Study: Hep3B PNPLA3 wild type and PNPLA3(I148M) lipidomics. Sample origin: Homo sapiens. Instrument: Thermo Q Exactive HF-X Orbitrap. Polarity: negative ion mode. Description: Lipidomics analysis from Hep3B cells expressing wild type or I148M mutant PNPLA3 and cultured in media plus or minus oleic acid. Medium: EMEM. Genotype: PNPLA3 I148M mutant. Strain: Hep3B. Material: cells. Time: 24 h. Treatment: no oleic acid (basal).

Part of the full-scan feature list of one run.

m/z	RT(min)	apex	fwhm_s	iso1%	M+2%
839.6188	21.42	4.0e4	8	-	-
859.5879	21.44	1.4e5	8	53	21
696.6587	21.44	3.7e4	20	-	-
797.6031	21.45	1.7e5	11	52	19
793.6295	21.45	1.0e5	8	-	-
719.5867	21.45	6.5e4	18	-	-
843.5925	21.45	6.0e4	9	58	-
792.8603	21.45	4.8e4	12	-	-
769.5713	21.45	4.5e4	9	-	-
546.9267	21.45	4.1e4	12	-	-
763.6055	21.47	5.6e4	13	-	-
1095.8518	21.47	3.8e4	20	-	-
777.6345	21.47	3.5e4	7	-	-
1017.8370	21.47	3.5e4	13	-	-
736.5852	21.48	9.5e4	16	-	-
715.6134	21.48	6.8e4	18	64	-
724.8729	21.48	6.1e4	24	-	-
582.8806	21.48	5.7e4	27	-	-
462.3228	21.48	5.3e4	13	-	-
657.4747	21.48	3.6e4	19	-	-
300.0966	21.48	3.5e4	6	-	-
674.9347	21.49	6.4e4	26	-	-
596.9187	21.49	3.6e4	21	-	-
692.8562	21.49	3.5e4	12	-	-
460.9436	21.51	4.2e4	25	-	-
269.2122	21.51	3.6e4	56	-	-
593.5882	21.52	1.4e5	11	-	-
719.7291	21.52	1.2e5	5	49	-
483.4422	21.52	1.1e5	6	31	-
249.0288	21.52	8.2e4	14	-	-
531.4087	21.52	8.2e4	6	-	-
739.7185	21.52	6.0e4	5	-	-
204.0412	21.52	4.0e4	9	-	-
732.6253	21.52	3.9e4	21	-	-
595.5679	21.52	3.8e4	5	-	-
748.7641	21.52	3.6e4	12	-	-
297.2436	21.52	3.4e4	21	-	-
509.4939	21.54	3.1e5	10	-	-
439.4156	21.54	2.8e5	214	-	-
495.4785	21.54	2.7e5	5	-	-
